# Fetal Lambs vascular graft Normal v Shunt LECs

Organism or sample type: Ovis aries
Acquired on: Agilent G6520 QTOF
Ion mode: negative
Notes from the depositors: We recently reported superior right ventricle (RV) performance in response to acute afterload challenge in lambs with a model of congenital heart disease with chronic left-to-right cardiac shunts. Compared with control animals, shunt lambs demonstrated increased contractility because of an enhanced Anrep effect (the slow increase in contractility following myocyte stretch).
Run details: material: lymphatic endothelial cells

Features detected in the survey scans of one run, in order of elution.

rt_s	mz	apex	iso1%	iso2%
847	416.891	2.7e3	-	-
851	162.961	4.2e3	-	-
852	352.860	1.6e3	-	-
852	256.235	1.4e3	-	-
853	376.033	1.6e3	-	-
857	412.818	1.3e3	-	-
859	221.018	4.7e3	-	-
861	480.990	1.7e3	32	-
863	408.853	1.6e3	-	-
864	352.864	1.4e3	-	-
866	256.908	1.6e3	-	-
868	261.002	1.5e3	-	-
869	242.958	3.7e3	-	-
870	179.015	1.5e3	-	-
871	840.699	1.6e3	-	-
874	179.010	1.6e3	-	-
874	408.848	1.5e3	-	-
875	204.965	2.7e3	-	-
876	256.903	1.7e3	-	-
876	412.817	1.4e3	-	-
877	628.769	2.0e3	-	-
881	519.879	1.9e3	-	-
882	373.919	3.5e3	-	-
882	464.090	1.6e3	29	-
883	267.956	3.5e3	-	-
883	373.922	3.3e3	-	-
883	307.949	2.9e3	-	-
883	413.912	2.9e3	-	-
883	201.986	2.4e3	-	-
883	263.036	2.0e3	-	-
883	243.994	1.6e3	-	-
883	164.984	1.5e3	-	-
883	183.975	1.5e3	-	-
883	263.960	1.4e3	-	-
884	161.994	4.5e3	-	-
884	78.960	2.9e3	-	-
884	479.884	2.7e3	-	-
884	189.937	2.0e3	-	-
884	222.017	1.6e3	-	-
884	495.862	1.5e3	-	-
885	442.110	3.2e3	26	19
885	429.886	1.5e3	-	-
885	389.898	1.4e3	-	-
886	239.016	2.4e3	-	-
887	260.998	4.3e3	-	-
887	300.989	1.6e3	-	-
888	628.773	1.5e3	-	-
888	400.792	1.4e3	-	-
889	189.940	1.9e3	-	-
889	366.960	1.3e3	-	-
890	244.964	2.0e3	-	-
892	352.867	1.3e3	-	-
895	328.058	3.8e3	-	-
895	522.805	2.4e3	-	-
895	256.899	1.5e3	-	-
896	162.962	2.2e3	-	-
897	267.047	2.6e3	-	-
897	350.039	1.9e3	-	-
897	372.021	1.4e3	-	-
898	289.030	2.6e3	-	-
899	179.009	1.6e3	-	-
900	578.772	1.4e3	-	-
901	352.863	1.4e3	-	-
902	221.017	4.8e3	-	-
903	82.975	1.7e3	-	-
905	242.963	2.7e3	-	-
905	538.780	1.8e3	-	-
905	412.817	1.4e3	-	-
908	249.012	2.9e3	-	-
908	189.944	1.5e3	-	-
908	258.913	1.4e3	-	-
909	379.143	1.7e3	-	-
911	548.145	3.2e3	29	15
911	570.130	1.4e3	-	-
912	312.876	1.6e3	-	-
913	400.792	1.5e3	-	-
914	415.023	3.6e3	26	17
914	480.994	3.6e3	24	-
914	267.090	3.0e3	-	-
915	496.968	2.6e3	26	21
915	430.994	1.9e3	-	-
915	520.986	1.7e3	-	-
916	457.031	2.3e3	23	-
916	536.960	1.6e3	32	-
918	377.030	1.9e3	-	-
918	448.790	1.7e3	-	-
918	602.933	1.6e3	28	-
919	472.813	2.6e3	-	-
919	258.917	1.4e3	-	-
922	179.012	2.0e3	-	-
923	136.872	1.5e3	-	-
924	395.063	1.9e3	-	-
925	228.127	2.1e3	-	-
925	239.058	2.1e3	-	-
925	512.943	1.9e3	-	-
926	367.045	3.1e3	-	-
926	273.123	3.0e3	-	-
926	406.976	1.8e3	-	-
926	517.002	1.7e3	34	-
926	495.013	1.6e3	-	-
926	538.981	1.5e3	-	-
926	285.105	1.4e3	-	-
927	273.126	2.6e3	-	-
927	456.973	2.3e3	-	-
927	345.066	2.2e3	-	-
927	433.018	1.4e3	-	-
927	578.941	1.3e3	-	-
928	366.984	3.1e3	-	-
929	218.067	3.3e3	-	-
932	260.880	3.7e3	-	-
932	159.066	3.1e3	-	-
932	206.912	2.6e3	-	-
932	242.962	2.4e3	-	-
932	174.043	1.7e3	-	-
934	187.097	2.9e3	-	-
934	472.819	2.1e3	-	-
934	115.076	1.3e3	-	-
935	488.789	1.8e3	-	-
935	414.810	1.6e3	-	-
935	173.082	1.6e3	-	-
935	201.113	1.5e3	-	-
936	366.843	4.5e3	-	-
936	147.029	4.3e3	-	-
937	131.035	3.2e3	-	-
937	145.052	1.5e3	-	-
937	357.100	1.4e3	-	-
938	129.019	1.9e3	-	-
939	73.030	2.7e3	-	-
940	244.962	4.4e3	-	-
940	366.897	2.6e3	-	-
940	613.139	2.3e3	25	-
941	154.979	4.7e3	-	-
941	300.983	1.3e3	-	-
942	260.936	3.9e3	-	-
942	71.014	2.2e3	-	-
942	154.916	2.1e3	-	-
942	300.931	1.4e3	-	-
943	412.814	1.5e3	-	-
944	448.790	2.9e3	-	-
944	136.985	1.4e3	-	-
945	342.825	3.5e3	-	-
945	382.818	2.8e3	-	-
945	192.994	2.2e3	-	-
946	687.993	2.5e3	32	-
946	222.887	1.9e3	-	-
946	236.862	1.8e3	-	-
946	464.766	1.5e3	-	-
947	650.036	4.5e3	-	-
947	242.966	2.7e3	-	-
947	672.018	2.0e3	-	-
947	166.997	1.8e3	-	-
948	666.010	4.2e3	25	12
948	563.065	2.0e3	-	-
948	488.776	1.7e3	-	-
948	156.977	1.5e3	-	-
949	282.038	3.6e3	-	-
949	302.532	2.0e3	-	-
950	565.047	3.9e3	24	-
950	587.026	1.7e3	-	-
951	171.067	2.2e3	-	-
951	296.849	2.1e3	-	-
951	706.993	1.6e3	-	-
951	484.757	1.5e3	-	-
951	726.016	1.5e3	-	-
951	587.033	1.5e3	-	-
951	748.002	1.4e3	31	-
952	362.818	2.6e3	-	-
952	330.865	2.3e3	-	-
952	468.782	2.1e3	-	-
952	386.830	1.6e3	-	-
953	400.793	1.7e3	-	-
953	504.752	1.7e3	-	-
953	386.835	1.6e3	-	-
953	807.988	1.4e3	-	-
954	382.813	3.7e3	-	-
954	346.842	3.4e3	-	-
954	280.873	2.5e3	-	-
954	242.879	1.7e3	-	-
955	154.943	2.2e3	-	-
955	438.776	2.0e3	-	-
955	179.008	1.8e3	-	-
955	520.726	1.5e3	-	-
955	194.933	1.3e3	-	-
956	402.805	3.6e3	-	-
956	274.873	2.0e3	-	-
956	296.846	2.0e3	-	-
956	264.907	1.6e3	-	-
956	422.815	1.5e3	-	-
957	394.817	1.7e3	-	-
957	540.722	1.5e3	-	-
957	300.864	1.4e3	-	-
958	200.945	4.8e3	-	-
958	236.910	2.4e3	-	-
958	154.946	2.4e3	-	-
958	420.787	1.3e3	-	-
959	398.790	4.4e3	-	-
959	576.691	2.9e3	-	-
959	538.728	1.8e3	-	-
959	258.892	1.7e3	-	-
959	77.040	1.4e3	-	-
960	380.823	3.2e3	-	-
960	410.809	1.9e3	-	-
961	262.871	1.7e3	-	-
961	218.980	1.5e3	-	-
962	256.856	4.8e3	-	-
962	516.744	2.7e3	-	-
962	560.709	2.2e3	-	-
962	556.696	1.9e3	-	-
962	436.756	1.7e3	-	-
962	416.802	1.6e3	-	-
962	422.820	1.5e3	-	-
962	426.768	1.3e3	-	-
963	254.979	3.4e3	-	-
963	120.939	3.0e3	-	-
963	280.870	2.0e3	-	-
964	256.896	2.9e3	-	-
964	554.702	2.4e3	-	-
964	420.781	1.7e3	-	-
964	578.686	1.4e3	-	-
966	316.842	2.5e3	-	-
966	414.783	2.3e3	-	-
966	690.628	1.4e3	-	-
967	458.791	1.5e3	-	-
967	258.891	1.4e3	-	-
968	532.719	3.0e3	-	-
968	526.716	1.8e3	-	-
969	478.790	2.3e3	-	-
969	376.811	2.2e3	-	-
969	570.678	2.1e3	-	-
969	332.826	1.8e3	-	-
970	254.880	4.5e3	-	-
970	436.750	1.7e3	-	-
970	330.875	1.6e3	-	-
970	534.717	1.5e3	-	-
970	156.929	1.4e3	-	-
971	750.626	2.0e3	-	-
971	452.724	1.4e3	-	-
972	576.746	1.9e3	-	-
973	450.728	3.4e3	-	-
973	278.845	2.7e3	-	-
974	216.997	4.9e3	-	-
974	614.710	2.3e3	-	-
974	652.666	2.2e3	-	-
974	236.905	1.8e3	-	-
974	496.760	1.7e3	-	-
974	594.703	1.6e3	-	-
975	175.040	2.6e3	-	-
975	270.842	1.9e3	-	-
975	430.739	1.5e3	-	-
975	201.024	1.4e3	-	-
976	256.862	4.8e3	-	-
976	512.733	2.0e3	-	-
976	217.913	1.6e3	-	-
977	630.685	3.0e3	-	-
977	632.682	1.4e3	-	-
977	410.822	1.4e3	-	-
978	412.780	4.7e3	-	-
978	668.642	2.0e3	-	-
978	684.623	1.5e3	-	-
978	274.872	1.4e3	-	-
979	192.993	2.5e3	-	-
980	406.767	1.7e3	-	-
981	576.730	1.7e3	-	-
981	766.603	1.7e3	-	-
982	217.909	2.0e3	-	-
982	171.007	1.8e3	-	-
983	712.674	1.8e3	-	-
983	528.710	1.6e3	-	-
983	984.520	1.4e3	-	-
984	338.855	1.7e3	-	-
985	548.693	2.7e3	-	-
985	496.759	1.5e3	-	-
986	354.832	3.2e3	-	-
986	848.596	1.9e3	-	-
987	594.722	2.3e3	-	-
987	384.990	2.1e3	-	-
988	474.778	3.9e3	-	-
988	782.580	1.6e3	-	-
988	196.922	1.5e3	-	-
990	400.963	2.0e3	-	-
991	648.657	1.6e3	-	-
991	528.704	1.4e3	-	-
992	730.646	1.7e3	-	-
992	498.928	1.4e3	-	-
993	216.997	4.5e3	-	-
993	235.006	4.1e3	-	-
993	425.080	2.3e3	23	-
993	466.700	2.1e3	-	-
993	523.045	1.7e3	-	-
994	392.787	2.3e3	-	-
994	746.627	2.2e3	-	-
994	310.794	1.6e3	-	-
994	156.990	1.4e3	-	-
995	272.833	2.2e3	-	-
996	259.022	2.3e3	-	-
996	290.851	1.3e3	-	-
997	728.650	3.3e3	-	-
997	192.883	1.6e3	-	-
997	902.526	1.4e3	-	-
997	356.989	1.4e3	-	-
998	294.822	2.4e3	-	-
998	762.598	1.9e3	-	-
998	684.615	1.9e3	-	-
998	376.814	1.8e3	-	-
998	882.548	1.8e3	-	-
998	154.945	1.5e3	-	-
998	586.652	1.4e3	-	-
999	610.697	3.5e3	-	-
999	506.725	3.1e3	-	-
999	864.573	2.4e3	-	-
999	176.921	2.3e3	-	-
999	746.622	2.3e3	-	-
999	782.581	1.8e3	-	-
999	192.881	1.6e3	-	-
999	866.568	1.6e3	-	-
1000	526.710	4.5e3	-	-
1000	744.625	4.3e3	-	-
1000	308.795	3.8e3	-	-
1000	428.746	3.4e3	-	-
1000	760.600	3.4e3	-	-
1000	880.549	2.6e3	-	-
1000	370.803	2.5e3	-	-
1000	896.523	1.8e3	-	-
1000	1000.499	1.6e3	-	-
1000	642.647	1.6e3	-	-
1000	542.685	1.4e3	-	-
1000	1018.467	1.4e3	-	-
1000	664.629	1.3e3	-	-
1001	190.883	3.0e3	-	-
1001	156.931	1.6e3	-	-
1003	640.651	3.2e3	-	-
1003	406.763	3.1e3	-	-
1003	270.840	3.0e3	-	-
1003	1016.473	1.6e3	-	-
1004	528.709	2.0e3	-	-
1006	420.994	1.4e3	-	-
1007	265.041	1.9e3	-	-
1007	112.937	1.4e3	-	-
1008	323.027	3.1e3	-	-
1008	187.001	1.8e3	-	-
1008	881.024	1.7e3	-	-
1008	202.979	1.4e3	-	-
1009	284.976	1.8e3	-	-
1009	136.872	1.7e3	-	-
1009	260.885	1.4e3	-	-
1010	588.742	1.5e3	-	-
1011	766.656	1.6e3	-	-
1011	410.813	1.5e3	-	-
1011	171.138	1.5e3	-	-
1012	614.746	1.9e3	-	-
1012	564.783	1.8e3	-	-
1012	572.756	1.3e3	-	-
1013	412.808	3.6e3	-	-
1013	416.802	2.1e3	-	-
1013	428.851	1.9e3	-	-
1013	154.939	1.8e3	-	-
1013	434.782	1.7e3	-	-
1013	866.005	1.7e3	-	-
1013	194.879	1.4e3	-	-
1014	196.919	3.0e3	-	-
1014	668.719	1.8e3	-	-
1014	416.804	1.5e3	-	-
1014	516.778	1.4e3	-	-
1015	207.007	3.1e3	-	-
1015	532.754	2.5e3	-	-
1015	690.732	2.1e3	-	-
1015	414.811	2.1e3	-	-
1015	240.889	1.9e3	-	-
1016	494.798	2.9e3	-	-
1016	396.826	2.1e3	-	-
1016	158.936	1.9e3	-	-
1016	298.855	1.9e3	-	-
1016	358.864	1.8e3	-	-
1016	338.836	1.7e3	-	-
1016	212.885	1.5e3	-	-
1016	750.679	1.4e3	-	-
1016	418.806	1.3e3	-	-
1017	510.771	3.6e3	-	-
1017	356.841	2.9e3	-	-
1018	292.840	2.8e3	-	-
1018	256.890	2.4e3	-	-
1018	260.889	1.5e3	-	-
1018	400.793	1.5e3	-	-
1019	192.993	2.3e3	-	-
1019	154.942	1.8e3	-	-
1019	652.724	1.8e3	-	-
1020	204.912	2.3e3	-	-
1020	650.705	1.5e3	-	-
1020	512.756	1.4e3	-	-
1021	630.729	3.1e3	-	-
1021	396.830	2.2e3	-	-
1021	476.806	1.4e3	-	-
1022	274.834	2.5e3	-	-
1022	190.893	1.8e3	-	-
1022	296.865	1.6e3	-	-
1023	456.841	3.6e3	-	-
1023	548.727	2.2e3	-	-
1023	662.680	1.6e3	-	-
1024	684.729	2.3e3	-	-
1024	252.904	2.1e3	-	-
